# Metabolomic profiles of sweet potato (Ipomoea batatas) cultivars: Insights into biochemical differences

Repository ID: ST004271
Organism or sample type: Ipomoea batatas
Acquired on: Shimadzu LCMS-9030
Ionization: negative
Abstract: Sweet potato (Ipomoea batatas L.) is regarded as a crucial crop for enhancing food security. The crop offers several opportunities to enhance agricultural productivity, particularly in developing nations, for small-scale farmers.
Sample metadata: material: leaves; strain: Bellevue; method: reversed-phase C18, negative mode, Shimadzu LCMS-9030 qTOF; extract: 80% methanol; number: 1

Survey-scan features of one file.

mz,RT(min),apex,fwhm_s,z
422.1435,7.29,8.7e2,6,-
657.3689,7.30,3.7e3,5,1
312.1723,7.30,3.6e3,15,-
596.2179,7.30,1.3e3,2,-
951.4796,7.30,1.2e3,4,1
579.4524,7.30,3.6e3,3,-
464.1519,7.30,2.3e3,5,1
553.3162,7.30,1.6e3,4,1
653.2581,7.30,1.4e3,7,-
580.8913,7.30,1.0e3,5,-
716.2614,7.30,8.6e2,9,-
493.1368,7.30,1.9e3,5,1
596.4164,7.30,1.7e3,2,-
425.2703,7.30,1.6e3,5,-
398.1152,7.31,2.6e3,7,-
441.2538,7.31,2.5e3,5,-
535.3867,7.31,1.8e3,4,-
579.5490,7.31,1.3e3,2,-
873.4504,7.31,1.1e3,4,-
719.2594,7.31,1.0e3,5,-
725.3564,7.31,9.4e2,4,-
836.5206,7.31,8.7e2,5,-
820.6804,7.31,8.7e2,1,-
581.1479,7.31,8.5e2,2,-
812.5016,7.31,1.7e3,5,1
375.1486,7.31,1.6e3,5,-
595.1961,7.31,1.4e3,2,-
112.9853,7.31,1.4e3,3,-
248.9608,7.31,1.2e3,4,-
579.6674,7.31,1.0e3,1,-
398.2308,7.31,9.8e2,5,-
580.5279,7.31,8.5e2,2,-
397.1195,7.32,2.3e3,6,-
580.1695,7.32,2.2e3,4,-
567.2856,7.32,1.9e3,7,-
595.1665,7.32,1.6e3,3,-
579.9410,7.32,1.3e3,2,-
579.7300,7.32,1.2e3,2,-
581.0720,7.32,1.1e3,3,-
783.2476,7.32,9.9e2,10,-
423.2318,7.32,9.4e2,3,-
316.9483,7.32,8.8e2,5,-
580.3992,7.32,1.8e3,3,-
561.1237,7.32,1.0e3,4,-
399.1169,7.32,8.7e2,7,-
648.2769,7.32,3.3e3,10,-
580.4313,7.32,3.1e3,3,-
579.1953,7.32,2.7e3,1,-
566.3479,7.32,2.1e3,6,-
579.9825,7.32,1.5e3,3,-
580.9826,7.32,1.2e3,3,-
580.8416,7.32,1.1e3,6,-
423.1477,7.32,9.7e2,6,-
579.7490,7.32,8.9e2,3,-
869.5224,7.32,8.5e2,5,-
533.2894,7.33,1.8e3,5,1
583.2882,7.33,1.4e3,11,-
579.6045,7.33,1.0e3,2,-
580.5463,7.33,9.4e2,3,-
278.2210,7.33,2.8e3,14,-
581.4082,7.33,1.7e3,3,-
579.5194,7.33,1.6e3,3,1
905.4746,7.33,1.1e3,8,-
377.2686,7.33,9.4e2,4,-
442.2575,7.33,8.5e2,7,-
265.1480,7.34,1.2e3,6,-
579.9066,7.34,1.1e3,2,-
597.0313,7.34,1.1e3,2,-
580.0404,7.34,1.0e3,2,-
475.2628,7.34,1.5e3,4,-
977.5362,7.34,9.8e2,2,-
445.3863,7.35,3.6e3,1,-
506.3257,7.35,1.1e3,4,-
596.1741,7.35,1.5e3,1,-
395.2212,7.35,1.2e3,4,1
569.2126,7.35,9.3e2,3,-
596.4312,7.36,1.9e3,3,-
477.4291,7.36,1.3e3,1,-
134.8943,7.36,2.2e3,7,-
136.8914,7.36,1.0e3,6,-
509.2800,7.36,8.4e2,8,-
477.3999,7.36,2.2e3,6,-
485.2797,7.36,1.3e3,7,-
596.4037,7.36,1.3e3,9,-
612.2556,7.36,9.8e2,3,-
434.3464,7.36,9.5e2,2,-
595.5377,7.36,9.2e2,2,-
559.2017,7.36,9.0e2,3,-
579.1459,7.37,2.5e3,2,-
278.1520,7.37,1.3e3,1,-
649.2006,7.37,1.0e3,2,-
477.7635,7.37,9.1e2,3,-
477.1738,7.37,1.3e3,3,-
476.4876,7.37,1.2e3,2,-
581.2118,7.37,3.7e3,4,1
595.1764,7.37,2.2e3,4,-
447.7332,7.37,1.8e3,1,-
477.1840,7.37,1.1e3,2,-
953.5671,7.37,1.1e3,6,-
445.1304,7.38,1.9e3,1,-
599.1715,7.38,1.6e3,7,-
585.1552,7.38,1.3e3,22,-
476.5284,7.38,8.7e2,2,-
902.4690,7.38,1.3e3,8,-
606.0797,7.38,8.8e2,16,-
545.2731,7.39,2.6e3,9,-
447.3306,7.39,1.3e3,8,-
613.1505,7.39,1.0e3,8,-
867.4818,7.39,9.9e2,5,-
505.1937,7.39,8.4e2,4,-
946.5113,7.39,8.4e2,2,-
479.2888,7.39,1.2e3,8,-
580.2501,7.39,8.9e2,2,-
595.4339,7.39,3.7e3,2,-
476.4111,7.39,3.5e3,9,-
586.1634,7.39,1.4e3,18,1
534.1643,7.39,9.0e2,9,-
446.6476,7.40,2.8e3,10,-
901.4636,7.40,2.5e3,7,-
922.5246,7.40,2.3e3,7,1
910.5245,7.40,1.9e3,6,1
546.2676,7.40,1.3e3,3,-
445.1090,7.40,1.1e3,2,-
443.1162,7.40,9.7e2,2,-
200.8588,7.40,9.0e2,8,-
529.1623,7.40,1.0e3,9,-
595.4019,7.40,1.0e3,2,-
445.0711,7.40,9.5e2,1,-
445.6213,7.40,2.5e3,3,-
546.2854,7.40,1.3e3,2,-
446.7467,7.41,3.3e3,8,-
446.8952,7.41,1.8e3,9,-
543.1676,7.41,3.7e3,10,-
446.3214,7.41,2.6e3,16,-
566.1351,7.41,2.5e3,17,-
595.1721,7.41,2.2e3,5,-
476.7641,7.41,1.3e3,3,-
446.9195,7.41,1.2e3,5,-
544.2181,7.41,9.2e2,15,-
446.0982,7.42,3.6e3,8,-
565.1392,7.42,2.3e3,16,-
443.3610,7.42,1.2e3,3,-
580.1300,7.42,1.1e3,2,-
600.1710,7.42,8.8e2,7,-
944.5057,7.42,3.2e3,6,1
548.1673,7.42,2.1e3,9,-
447.2042,7.42,1.7e3,15,-
579.1416,7.42,1.5e3,3,-
447.9830,7.42,1.2e3,9,-
562.1510,7.42,9.1e2,5,-
447.9125,7.42,8.9e2,8,-
481.3758,7.43,2.8e3,2,-
446.5471,7.43,2.4e3,14,-
447.5248,7.43,1.9e3,7,-
579.2027,7.43,1.9e3,2,-
533.1626,7.43,1.8e3,11,-
476.2055,7.43,1.7e3,3,-
447.4665,7.43,1.1e3,5,-
449.2545,7.43,1.1e3,10,-
567.1367,7.43,9.7e2,16,-
606.2453,7.43,1.9e3,10,-
958.5463,7.43,1.4e3,4,-
481.3629,7.43,1.4e3,4,-
446.9437,7.43,1.3e3,8,-
447.7837,7.43,9.6e2,15,-
549.1627,7.43,8.6e2,9,-
445.9740,7.43,3.1e3,2,-
446.8037,7.43,3.1e3,15,-
481.4074,7.43,1.6e3,6,-
476.3850,7.43,1.6e3,9,-
279.1662,7.43,1.3e3,3,-
961.3665,7.43,9.5e2,11,-
443.3945,7.43,8.4e2,3,-
433.3490,7.44,1.9e3,2,-
447.5480,7.44,1.8e3,9,2
447.4978,7.44,1.4e3,10,-
448.1497,7.44,1.0e3,13,2
449.0296,7.44,8.7e2,15,-
949.4854,7.44,2.8e3,7,1
446.8375,7.44,2.6e3,9,-
446.4688,7.44,2.0e3,11,-
927.5029,7.44,1.9e3,7,1
447.6696,7.44,1.8e3,10,2
579.4126,7.44,1.5e3,1,-
448.0138,7.44,1.4e3,10,2
448.5405,7.44,9.1e2,7,-
959.5487,7.44,9.0e2,2,-
446.7743,7.45,3.6e3,11,-
446.6268,7.45,3.5e3,8,-
446.6001,7.45,3.5e3,14,-
446.7219,7.45,3.5e3,12,-
544.1682,7.45,1.7e3,8,-
546.2766,7.45,1.3e3,5,-
974.4048,7.45,1.2e3,8,-
963.5199,7.45,8.9e2,4,-
445.6037,7.45,3.6e3,10,-
476.4034,7.45,3.6e3,2,-
446.4471,7.45,2.6e3,4,-
447.0690,7.45,2.1e3,14,3
556.3995,7.45,1.1e3,2,-
